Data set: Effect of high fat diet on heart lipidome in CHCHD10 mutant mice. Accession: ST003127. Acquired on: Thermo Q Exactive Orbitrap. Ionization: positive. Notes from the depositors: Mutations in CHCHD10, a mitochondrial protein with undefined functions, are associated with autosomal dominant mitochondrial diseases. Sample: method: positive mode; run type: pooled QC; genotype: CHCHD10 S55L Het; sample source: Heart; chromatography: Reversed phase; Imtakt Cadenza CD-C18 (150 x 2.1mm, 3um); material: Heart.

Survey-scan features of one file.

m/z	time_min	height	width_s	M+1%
1061.774	22.46	4.7e5	10	-
651.646	22.48	8.5e6	7	21
830.661	22.48	5.2e6	8	53
930.773	22.48	4.8e6	12	67
1030.803	22.48	3.8e6	10	79
812.696	22.48	3.0e6	8	-
654.602	22.48	2.9e6	8	46
531.407	22.48	2.8e6	178	-
577.518	22.48	2.7e6	15	50
878.742	22.48	2.1e6	12	81
680.617	22.48	1.9e6	12	52
676.658	22.48	1.6e6	8	45
674.606	22.48	1.4e6	12	-
1004.787	22.48	1.4e6	7	46
988.852	22.48	9.7e5	10	76
860.704	22.48	9.6e5	8	69
974.837	22.48	7.3e5	10	54
619.565	22.48	6.9e5	8	52
916.706	22.48	6.6e5	18	78
838.671	22.48	5.6e5	8	66
1014.868	22.48	5.3e5	8	75
385.273	22.48	4.8e5	12	-
391.320	22.48	4.0e5	8	-
1080.818	22.48	3.9e5	13	-
961.824	22.48	3.8e5	10	-
662.643	22.51	7.7e6	11	57
1056.819	22.51	6.0e6	11	68
644.633	22.51	4.6e6	11	48
886.721	22.51	1.3e6	8	70
646.612	22.51	9.1e5	12	47
634.584	22.51	8.9e5	8	-
704.581	22.51	7.7e5	15	50
840.681	22.51	5.6e5	5	-
958.803	22.51	5.2e5	15	-
367.335	22.51	4.8e5	11	-
748.527	22.51	4.1e5	23	-
797.642	22.53	8.2e6	8	64
668.653	22.53	6.5e6	10	45
819.624	22.53	4.5e6	8	61
613.570	22.53	4.3e6	10	-
614.573	22.53	3.2e6	11	37
841.679	22.53	2.8e6	10	-
835.598	22.53	2.6e6	8	67
627.534	22.53	1.4e6	11	-
853.726	22.53	1.0e6	17	69
650.608	22.53	8.4e5	7	44
744.647	22.53	6.6e5	12	-
784.699	22.53	5.6e5	10	-
706.632	22.53	4.6e5	7	-
737.748	22.55	5.7e6	7	58
608.669	22.55	5.7e6	8	43
723.732	22.55	5.5e6	7	60
1170.850	22.55	2.6e6	8	80
658.610	22.55	2.3e6	7	-
813.655	22.55	1.9e6	10	-
726.636	22.55	1.2e6	7	-
628.537	22.55	9.5e5	5	-
698.663	22.55	7.4e5	8	-
856.717	22.55	6.7e5	7	-
788.893	22.55	4.2e5	7	-
796.632	22.57	2.9e6	10	-
823.712	22.57	2.5e6	8	61
680.664	22.57	2.2e6	8	55
1058.819	22.57	2.1e6	14	51
694.680	22.57	2.0e6	7	42
600.605	22.57	1.7e6	8	58
842.694	22.57	1.2e6	10	82
673.517	22.57	7.2e5	8	-
840.724	22.57	6.8e5	11	59
990.785	22.57	5.1e5	12	-
547.472	22.59	3.1e6	10	37
700.623	22.59	2.5e6	10	62
766.689	22.59	1.6e6	8	44
752.674	22.59	1.5e6	8	51
792.704	22.59	8.7e5	7	43
778.689	22.59	8.2e5	10	-
720.614	22.59	8.0e5	6	53
740.674	22.59	7.8e5	8	-
1075.839	22.59	6.4e5	6	-
264.268	22.59	5.8e5	6	-
930.722	22.59	4.8e5	26	54
899.767	22.59	4.7e5	12	-
1082.832	22.59	4.7e5	12	-
554.550	22.59	4.6e5	21	-
389.304	22.59	4.3e5	15	-
734.628	22.62	5.7e6	11	46
409.330	22.62	1.7e6	8	25
908.785	22.62	1.6e6	43	66
383.315	22.62	1.4e6	7	-
676.622	22.62	1.4e6	8	55
720.686	22.62	1.1e6	7	-
738.658	22.62	8.9e5	8	41
724.645	22.62	6.9e5	6	73
896.740	22.62	5.0e5	14	-
873.753	22.62	4.3e5	7	-
934.804	22.64	3.0e6	21	69
659.594	22.64	2.2e6	12	47
799.644	22.64	1.7e6	15	38
1054.293	22.64	9.4e5	8	89
858.720	22.64	8.2e5	15	-
1006.781	22.64	8.0e5	7	77
960.818	22.64	6.5e5	31	-
833.708	22.64	5.6e5	21	-
598.540	22.64	5.1e5	18	-
617.512	22.66	3.1e6	13	50
621.628	22.66	2.6e6	12	23
1169.737	22.66	1.4e6	10	62
851.483	22.66	1.1e6	14	68
1187.750	22.66	6.2e5	8	62
602.512	22.69	7.7e6	10	11
337.273	22.69	3.3e6	24	20
833.471	22.69	3.0e6	13	48
850.497	22.69	2.3e6	13	-
782.684	22.69	1.3e6	15	38
754.650	22.69	9.9e5	10	50
600.465	22.69	9.8e5	6	-
395.351	22.69	6.9e5	10	-
367.320	22.69	6.1e5	14	-
746.629	22.69	5.8e5	8	-
690.674	22.69	4.2e5	7	-
781.457	22.71	3.5e6	10	44
634.540	22.71	2.8e6	25	-
572.524	22.71	1.9e6	21	-
808.701	22.71	1.3e6	18	-
1034.814	22.71	1.1e6	13	65
565.567	22.71	5.7e5	5	-
577.554	22.71	5.5e5	31	-
1051.839	22.71	4.5e5	6	-
874.723	22.73	2.8e6	10	54
900.738	22.73	1.1e6	11	56
370.404	22.73	8.5e5	8	-
759.633	22.73	7.1e5	13	-
783.572	22.73	6.0e5	25	-
610.539	22.73	5.7e5	18	-
785.648	22.73	4.6e5	11	-
642.602	22.76	6.2e6	8	45
649.518	22.76	5.4e6	24	49
607.564	22.76	4.9e6	10	48
758.567	22.76	3.2e6	8	-
620.706	22.76	2.6e6	8	46
633.581	22.76	2.3e6	11	45
720.649	22.76	2.0e6	8	61
341.304	22.76	2.0e6	11	20
813.687	22.76	1.8e6	11	-
676.658	22.76	1.7e6	11	42
869.721	22.76	1.4e6	18	56
369.336	22.76	1.1e6	8	-
712.680	22.76	1.0e6	8	55
790.624	22.76	9.4e5	13	-
808.581	22.76	8.8e5	21	52
806.569	22.76	8.5e5	23	-
658.647	22.76	8.0e5	11	-
895.737	22.76	8.0e5	18	-
814.633	22.76	7.9e5	7	-
817.709	22.76	7.6e5	17	-
651.589	22.76	6.3e5	8	52
784.642	22.76	5.5e5	7	-
613.556	22.76	5.1e5	24	-
982.783	22.76	3.8e5	7	-
886.748	22.78	2.7e6	14	53
383.330	22.78	2.1e6	21	30
912.763	22.78	1.8e6	14	71
639.647	22.78	1.7e6	8	34
587.503	22.78	1.4e6	13	47
635.543	22.78	1.2e6	27	-
702.636	22.78	8.5e5	13	-
1010.812	22.78	7.9e5	7	70
579.534	22.78	6.1e5	14	51
654.622	22.78	5.1e5	9	-
392.287	22.78	4.8e5	68	-
340.292	22.78	4.7e5	20	-
643.528	22.78	3.9e5	14	-
1058.834	22.80	4.4e6	10	54
696.612	22.80	3.5e6	9	46
751.764	22.80	3.3e6	9	49
609.580	22.80	3.2e6	9	43
837.729	22.80	2.8e6	9	-
737.747	22.80	2.8e6	10	51
565.554	22.80	2.2e6	9	45
605.549	22.80	2.1e6	9	-
651.534	22.80	2.1e6	21	50
591.570	22.80	2.1e6	9	50
694.680	22.80	1.8e6	9	39
614.622	22.80	1.6e6	7	41
583.566	22.80	1.6e6	9	58
708.696	22.80	1.5e6	9	31
670.596	22.80	1.3e6	10	44
760.642	22.80	1.2e6	30	50
682.669	22.80	1.0e6	11	58
723.731	22.80	1.0e6	9	-
661.610	22.80	9.8e5	10	45
751.559	22.80	4.4e5	13	-
994.328	22.83	8.2e6	8	90
855.742	22.83	2.0e6	14	48
1032.819	22.83	2.0e6	8	65
608.632	22.83	2.0e6	9	45
722.627	22.83	1.3e6	10	64
1129.314	22.83	1.2e6	7	89
882.762	22.83	9.4e5	13	-
1030.815	22.83	7.3e5	10	62
662.946	22.83	7.3e5	62	-
1128.313	22.83	6.7e5	8	-
1042.815	22.83	6.6e5	7	-
958.803	22.83	4.6e5	13	71
932.788	22.85	2.5e6	13	79
635.595	22.85	1.7e6	10	40
796.700	22.85	1.7e6	10	58
586.540	22.85	1.2e6	20	41
551.539	22.85	8.6e5	20	44
626.605	22.85	7.2e5	11	55
652.623	22.85	5.8e5	16	59
698.646	22.85	5.1e5	7	-
873.712	22.85	4.8e5	10	-
617.583	22.87	8.5e5	10	54
568.566	22.87	8.1e5	17	42
822.715	22.87	6.1e5	16	-
678.638	22.87	5.8e5	14	42
944.738	22.87	5.2e5	20	76
604.527	22.90	2.9e6	11	12
834.716	22.90	1.8e6	23	68
881.757	22.90	1.2e6	17	-
835.485	22.90	1.2e6	17	48
704.690	22.90	9.9e5	13	39
699.594	22.90	9.3e5	10	44
1171.751	22.90	7.4e5	13	70
824.598	22.90	4.4e5	6	-
634.722	22.90	4.0e5	7	-
732.614	22.92	5.2e5	19	-
619.527	22.92	5.0e5	19	-
828.649	22.94	3.9e6	9	66
860.731	22.94	1.7e6	25	67
682.632	22.94	9.9e5	14	66
852.515	22.94	8.9e5	14	50
1028.801	22.94	6.1e5	10	94
653.662	22.97	3.5e6	9	25
696.685	22.97	1.8e6	10	47
794.618	22.97	1.3e6	9	-
708.647	22.97	7.5e5	13	-
726.695	22.97	6.3e5	9	-
813.623	22.97	6.0e5	10	-
626.571	22.97	5.6e5	10	-
793.612	22.97	4.5e5	9	-
939.782	22.97	4.2e5	19	-
664.659	22.99	6.5e6	9	49
1068.347	22.99	6.1e6	7	102
646.648	22.99	3.8e6	9	45
892.718	22.99	2.0e6	9	67
636.555	22.99	1.2e6	22	51
806.722	22.99	6.6e5	7	-
768.705	22.99	5.2e5	7	-
840.688	22.99	4.3e5	10	-
850.749	22.99	4.3e5	9	61
1182.924	22.99	4.1e5	6	116
762.659	23.02	7.4e6	10	51
866.777	23.02	5.3e6	15	53
782.643	23.02	1.7e6	7	73
794.721	23.02	1.5e6	7	-
780.706	23.02	1.5e6	9	49
1004.803	23.02	1.3e6	9	52
840.762	23.02	1.3e6	9	60
551.504	23.02	1.1e6	14	39
615.533	23.02	1.1e6	12	-
411.346	23.02	1.1e6	9	-
622.648	23.02	9.9e5	7	-
839.749	23.02	9.5e5	11	-
437.362	23.02	8.2e5	7	-
766.690	23.02	7.1e5	7	-
752.676	23.02	6.5e5	6	-
704.654	23.02	6.2e5	10	-
820.736	23.02	6.1e5	7	-
826.711	23.02	5.9e5	7	-
589.518	23.02	5.1e5	9	51
737.056	23.02	5.1e5	32	51
998.872	23.02	4.9e5	7	-
698.624	23.02	4.5e5	21	-
995.849	23.02	4.5e5	6	-
730.668	23.02	4.1e5	6	-
754.691	23.02	4.1e5	7	-
728.652	23.02	4.0e5	6	-
751.656	23.02	3.8e5	7	-
748.643	23.04	1.8e6	6	42
810.716	23.04	1.5e6	8	44
845.720	23.04	1.1e6	21	-
1042.818	23.04	1.0e6	7	-
786.656	23.04	1.0e6	25	-
969.834	23.04	5.6e5	8	98
946.841	23.04	5.5e5	10	56
774.659	23.04	5.5e5	9	-
919.813	23.07	4.2e6	16	-
788.674	23.07	3.8e6	22	-
722.663	23.07	3.3e6	7	44
871.735	23.07	3.0e6	18	58
549.487	23.07	2.4e6	11	39
857.755	23.07	1.4e6	11	65
972.856	23.07	1.1e6	10	66
269.226	23.07	9.3e5	6	-
980.803	23.07	8.8e5	9	-
790.680	23.07	5.6e5	6	-
888.763	23.09	8.1e6	17	64
862.747	23.09	4.8e6	22	62
914.779	23.09	4.8e6	18	72
809.490	23.09	4.3e6	8	47
921.825	23.09	5.5e5	10	-
617.454	23.11	3.2e6	9	49
475.429	23.11	1.1e6	8	-
740.712	23.11	9.6e5	11	-
981.805	23.11	9.1e5	11	-
383.366	23.11	7.7e5	8	-
345.205	23.11	6.7e5	8	-
449.412	23.11	5.2e5	8	-
841.686	23.13	6.8e6	9	-
763.601	23.13	6.6e6	9	52
699.534	23.13	6.4e6	9	-
739.565	23.13	6.0e6	8	33
373.236	23.13	5.6e6	9	-
700.537	23.13	4.8e6	6	31
327.304	23.13	4.0e6	8	26
387.252	23.13	4.0e6	9	16
599.553	23.13	4.0e6	9	-
575.408	23.13	4.0e6	11	32
521.361	23.13	3.9e6	6	20
331.189	23.13	3.5e6	9	15
1143.363	23.13	3.4e6	8	94
545.507	23.13	3.3e6	11	52
631.470	23.13	3.3e6	8	49
796.707	23.13	3.3e6	8	-
481.330	23.13	3.1e6	9	35
823.656	23.13	3.0e6	8	39
395.366	23.13	2.9e6	8	-
563.409	23.13	2.9e6	8	48
477.445	23.13	2.9e6	6	40
1142.365	23.13	2.6e6	8	-
589.424	23.13	2.5e6	8	41
495.346	23.13	2.5e6	9	53
796.568	23.13	2.5e6	7	-
409.382	23.13	2.3e6	8	-
686.522	23.13	2.3e6	9	32
781.611	23.13	2.3e6	8	-
657.487	23.13	2.1e6	6	52
427.283	23.13	2.0e6	9	-
585.539	23.13	2.0e6	11	-
465.445	23.13	2.0e6	8	29
789.678	23.13	2.0e6	20	-
319.189	23.13	2.0e6	9	-
367.335	23.13	1.9e6	8	-
982.710	23.13	1.9e6	12	92
381.351	23.13	1.9e6	6	-
696.649	23.13	1.8e6	9	52
469.331	23.13	1.8e6	6	-
611.554	23.13	1.7e6	6	-
880.757	23.13	1.6e6	8	-
537.392	23.13	1.5e6	5	23
864.703	23.13	1.5e6	19	-
263.127	23.13	1.5e6	6	-
381.241	23.13	1.3e6	8	-
597.538	23.13	1.1e6	9	-
423.398	23.13	6.8e5	5	-
616.536	23.13	5.1e5	25	-
449.304	23.13	5.0e5	9	-
257.225	23.13	4.7e5	5	-
371.221	23.13	4.5e5	9	-
385.236	23.13	4.5e5	8	-
777.616	23.15	7.9e6	8	53
853.680	23.15	7.3e6	12	-
817.608	23.15	7.2e6	9	65
838.667	23.15	4.4e6	9	-
507.346	23.15	3.7e6	11	-
727.565	23.15	3.6e6	9	41
685.519	23.15	3.3e6	9	-
600.555	23.15	3.0e6	19	-
836.730	23.15	3.0e6	22	-
549.393	23.15	2.7e6	9	47
463.429	23.15	2.7e6	6	-
259.241	23.15	2.6e6	6	-
453.299	23.15	2.1e6	8	-
439.283	23.15	2.1e6	9	28
643.471	23.15	1.9e6	8	-
341.319	23.15	1.8e6	9	-
299.273	23.15	1.7e6	6	-
313.288	23.15	1.7e6	7	-
731.575	23.15	1.6e6	6	-
355.335	23.15	1.5e6	5	-
271.241	23.15	1.4e6	6	-
285.257	23.15	1.3e6	6	-
710.701	23.15	1.3e6	9	-
660.664	23.15	1.2e6	11	-
543.491	23.15	1.2e6	8	-
725.548	23.15	1.2e6	9	-
663.627	23.15	7.7e5	12	-
407.366	23.15	6.7e5	9	-
273.257	23.15	6.4e5	8	-
753.578	23.15	5.3e5	9	-
251.127	23.15	4.2e5	8	-
423.288	23.15	4.1e5	8	-
461.413	23.15	3.9e5	6	-
833.583	23.17	3.3e6	11	51
678.675	23.17	2.3e6	9	46
508.350	23.17	2.2e6	8	-
413.268	23.17	2.0e6	9	-
796.693	23.17	1.4e6	9	-
